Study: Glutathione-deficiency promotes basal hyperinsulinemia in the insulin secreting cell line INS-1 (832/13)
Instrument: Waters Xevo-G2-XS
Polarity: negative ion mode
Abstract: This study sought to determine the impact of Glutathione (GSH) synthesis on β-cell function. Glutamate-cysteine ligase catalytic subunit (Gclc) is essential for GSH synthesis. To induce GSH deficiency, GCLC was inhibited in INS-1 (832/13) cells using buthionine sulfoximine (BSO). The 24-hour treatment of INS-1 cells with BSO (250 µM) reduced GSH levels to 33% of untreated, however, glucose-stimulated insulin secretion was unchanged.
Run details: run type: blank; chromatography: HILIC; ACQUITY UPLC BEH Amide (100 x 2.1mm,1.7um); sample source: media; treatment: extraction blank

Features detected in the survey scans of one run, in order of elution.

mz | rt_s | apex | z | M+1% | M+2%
235.074 | 126 | 6.0e3 | - | - | -
132.080 | 126 | 3.8e3 | - | - | -
173.117 | 126 | 7.6e3 | - | - | -
340.202 | 126 | 3.7e3 | - | - | -
234.920 | 126 | 6.8e3 | - | - | -
144.044 | 126 | 3.8e3 | - | - | -
262.088 | 126 | 3.3e3 | - | - | -
391.285 | 127 | 3.0e4 | 1 | 23 | -
227.093 | 127 | 8.6e3 | - | - | -
256.962 | 127 | 2.6e4 | - | - | -
222.977 | 127 | 3.3e3 | - | - | -
164.034 | 127 | 4.2e3 | - | - | -
143.070 | 127 | 3.5e3 | - | - | -
265.146 | 128 | 6.7e3 | - | - | -
256.233 | 128 | 1.2e4 | - | - | -
276.065 | 128 | 7.9e3 | - | - | -
265.149 | 128 | 6.8e3 | - | - | -
234.923 | 128 | 6.6e3 | - | - | -
264.157 | 128 | 5.4e3 | - | - | -
146.965 | 128 | 3.5e3 | - | - | -
204.049 | 129 | 2.1e4 | 1 | 10 | -
240.028 | 129 | 6.3e3 | - | - | -
260.069 | 129 | 3.7e3 | - | - | -
236.989 | 129 | 1.2e4 | - | - | -
238.992 | 131 | 4.5e3 | - | - | -
369.300 | 132 | 4.1e3 | 1 | 30 | -
93.033 | 132 | 3.3e3 | - | - | -
265.146 | 133 | 6.7e3 | - | - | -
385.129 | 134 | 3.0e4 | 1 | 23 | 14
244.141 | 134 | 3.2e3 | - | - | -
147.065 | 134 | 1.4e4 | - | - | -
257.960 | 134 | 5.6e3 | - | - | -
365.269 | 134 | 3.2e3 | - | - | -
170.081 | 134 | 7.4e3 | - | - | -
278.941 | 134 | 5.7e3 | - | - | -
407.110 | 135 | 5.8e3 | - | - | -
256.958 | 135 | 3.1e4 | - | - | -
313.238 | 135 | 7.0e3 | 1 | 21 | -
215.075 | 136 | 3.2e3 | - | - | -
307.109 | 136 | 7.7e3 | - | - | -
